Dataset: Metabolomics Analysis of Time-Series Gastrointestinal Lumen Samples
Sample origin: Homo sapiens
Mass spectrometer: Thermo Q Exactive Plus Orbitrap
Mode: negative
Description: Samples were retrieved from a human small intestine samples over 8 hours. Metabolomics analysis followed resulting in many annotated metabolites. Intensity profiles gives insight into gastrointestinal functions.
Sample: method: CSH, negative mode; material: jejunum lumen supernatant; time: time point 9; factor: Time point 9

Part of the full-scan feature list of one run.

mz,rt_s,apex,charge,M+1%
372.3026,224,1.5e5,-,-
441.2792,224,1.4e5,-,-
396.3466,224,2.5e5,-,-
299.0050,224,1.3e5,-,-
334.1056,224,1.1e5,-,-
215.0811,224,9.1e4,-,-
215.0033,225,3.6e5,-,-
483.3261,225,1.9e5,-,-
137.0259,226,2.3e5,-,-
135.0343,226,2.2e5,-,-
212.0482,226,1.6e5,-,-
475.3001,226,6.5e5,1,25
369.2525,226,6.3e5,1,28
357.2996,226,6.1e5,-,-
139.0054,226,4.1e5,-,-
461.2846,226,3.1e5,-,-
395.2760,226,2.9e5,-,-
715.6082,226,2.3e5,-,-
557.3031,226,1.4e5,-,-
643.5684,227,7.5e5,1,42
645.5785,227,6.7e5,1,45
496.3448,227,5.7e5,1,34
411.2725,227,4.9e5,-,-
757.6547,227,3.3e5,1,48
347.2710,227,3.2e5,-,-
492.3604,227,1.8e5,-,-
141.0124,227,1.2e5,-,-
213.1355,227,1.7e5,-,-
449.3279,227,1.6e5,-,-
543.2875,227,8.2e4,-,-
140.9998,228,7.7e5,-,-
139.0054,228,4.1e5,-,-
439.2820,228,2.6e5,1,31
769.5009,228,1.9e5,1,34
212.0437,228,1.0e5,-,-
373.3124,228,7.8e4,-,-
212.0958,228,2.2e5,-,-
482.3316,228,2.0e5,-,-
507.3734,228,1.5e5,-,-
213.0216,228,1.3e5,-,-
364.8881,229,1.2e5,-,-
434.3370,229,1.2e5,-,-
445.3523,230,2.4e5,1,47
240.9444,230,9.8e4,-,-
353.3415,230,1.2e5,-,-
304.2107,230,1.7e5,-,-
633.4356,230,1.5e5,-,-
268.9003,230,1.2e5,-,-
218.0053,230,9.3e4,-,-
621.4350,231,1.8e5,-,-
297.9965,231,1.5e5,-,-
508.3474,231,1.1e5,-,-
366.9924,231,9.2e4,-,-
597.3909,231,3.6e5,1,56
714.5064,232,5.0e5,1,50
382.9140,232,1.1e5,-,-
297.1522,232,1.0e5,-,-
213.0866,232,8.9e4,-,-
447.2168,232,1.2e5,-,-
409.2436,232,9.9e4,-,-
215.0808,232,1.1e5,-,-
211.2258,233,2.4e5,-,-
135.0341,233,2.0e5,-,-
417.3210,233,9.5e4,-,-
215.0669,233,7.6e4,-,-
212.0437,233,1.1e5,-,-
126.9996,234,7.9e5,-,-
212.1339,234,7.8e5,-,-
609.3906,234,2.8e5,1,38
344.9294,234,1.1e5,-,-
209.9333,235,1.2e5,-,-
740.5221,235,2.6e5,1,50
129.0905,235,9.6e4,-,-
474.8519,235,9.1e4,-,-
212.0992,235,1.9e5,-,-
287.9102,235,1.1e5,-,-
234.9196,236,3.3e5,-,-
212.0207,236,7.7e5,-,-
387.0247,236,9.0e4,-,-
135.0343,237,2.2e5,-,-
201.0241,237,9.9e4,-,-
211.0660,237,9.2e4,-,-
116.9708,237,1.9e5,-,-
215.0810,237,9.8e4,-,-
126.9996,238,7.2e5,-,-
115.9191,238,9.6e4,-,-
796.5230,238,2.9e5,1,54
914.5843,238,3.3e5,-,-
116.0238,238,9.7e4,-,-
214.0800,239,8.1e5,-,-
118.9679,239,8.0e4,-,-
913.5819,239,4.4e5,-,-
358.9938,239,1.1e5,-,-
212.1339,240,7.7e5,-,-
159.9741,240,1.8e5,-,-
213.0189,241,1.5e5,-,-
218.9947,241,8.8e4,-,-
336.9630,241,1.1e5,-,-
507.3747,242,1.5e5,-,-
212.0421,242,1.1e5,-,-
